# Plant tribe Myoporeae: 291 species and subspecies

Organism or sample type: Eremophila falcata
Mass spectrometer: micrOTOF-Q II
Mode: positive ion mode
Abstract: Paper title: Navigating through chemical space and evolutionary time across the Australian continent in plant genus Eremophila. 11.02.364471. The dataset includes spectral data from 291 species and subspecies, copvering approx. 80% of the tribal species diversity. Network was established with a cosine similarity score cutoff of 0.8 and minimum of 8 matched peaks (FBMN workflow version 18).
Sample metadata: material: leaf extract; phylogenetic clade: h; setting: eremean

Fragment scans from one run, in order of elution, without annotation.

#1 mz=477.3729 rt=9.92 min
423.2323 (3) 222.1932 (18) 221.1901 (69)
204.1800 (22) 203.1809 (100) 175.1473 (4)
153.1185 (3) 147.1165 (22) 133.1019 (4)
121.1014 (3) 109.1019 (5) 107.0903 (3)
95.0874 (8) 81.0680 (5)

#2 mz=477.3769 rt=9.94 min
271.1707 (2) 222.1929 (16) 221.1892 (63)
219.1745 (5) 204.1810 (23) 203.1801 (100)
163.1633 (2) 161.1317 (4) 147.1164 (17)
133.1003 (3) 119.0845 (3) 109.1109 (4)
107.0870 (3) 95.0843 (6)

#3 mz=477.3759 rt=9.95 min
222.1937 (15) 221.1900 (74) 205.2007 (3)
204.1834 (17) 203.1791 (100) 202.1673 (2)
189.1663 (2) 161.1294 (4) 148.1199 (3)
147.1195 (13) 133.1064 (3) 109.0980 (8)
107.0984 (3) 95.0917 (3)

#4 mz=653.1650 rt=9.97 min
339.1372 (6) 316.0902 (16) 315.0871 (100)
177.0516 (25)

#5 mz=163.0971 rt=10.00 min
147.1195 (5) 117.0736 (6) 108.0495 (13)
107.0493 (100) 95.0483 (4) 92.0616 (6)
91.0497 (5) 89.0390 (5) 79.0525 (14)
77.0362 (16)

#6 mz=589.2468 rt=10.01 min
348.1623 (4) 340.0960 (4) 339.1120 (7)
252.1728 (4) 251.1631 (36) 233.1472 (10)
178.0635 (6) 177.0552 (100) 97.0262 (4)

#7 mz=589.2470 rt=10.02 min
339.1064 (9) 321.1065 (5) 287.1606 (4)
283.1317 (3) 252.1633 (9) 251.1632 (28)
233.1583 (12) 215.1447 (4) 195.0676 (4)
179.0691 (5) 178.0587 (10) 177.0548 (100)
145.0270 (5)

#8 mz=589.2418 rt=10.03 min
482.1986 (4) 340.1126 (4) 339.1077 (10)
329.0775 (4) 253.0849 (3) 252.1670 (4)
251.1640 (26) 233.1634 (13) 178.1147 (4)
178.0554 (12) 177.0544 (100) 167.1105 (4)
146.0486 (3) 145.0261 (4)

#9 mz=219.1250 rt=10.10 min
161.1319 (13) 160.1227 (11) 147.1173 (100)
133.0982 (17) 131.0873 (11) 121.0991 (10)
119.0848 (50) 109.1032 (18) 107.0858 (13)
105.0696 (45) 95.0868 (19) 91.0538 (14)
81.0700 (14) 69.0709 (14)

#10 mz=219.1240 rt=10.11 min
203.1806 (17) 161.1309 (15) 147.1165 (100)
133.1010 (31) 119.0854 (66) 109.1024 (20)
107.0868 (14) 105.0704 (80) 95.0867 (28)
91.0537 (15) 81.0687 (29) 79.0510 (16)
69.0702 (13) 67.0522 (14)

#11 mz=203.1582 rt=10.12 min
148.1188 (15) 147.1167 (77) 145.1031 (13)
133.1040 (24) 131.0831 (15) 119.0857 (38)
109.1050 (14) 107.0886 (21) 105.0705 (100)
95.0848 (49) 91.0543 (19) 81.0682 (27)
79.0550 (13) 67.0531 (21)

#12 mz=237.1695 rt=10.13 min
219.1748 (100) 204.1484 (57) 189.1288 (32)
164.1205 (13) 163.1148 (17) 161.1272 (16)
147.1140 (15) 135.1114 (13) 135.0815 (21)
121.1032 (13) 119.0868 (12) 111.0804 (42)
105.0679 (16) 97.0642 (30)
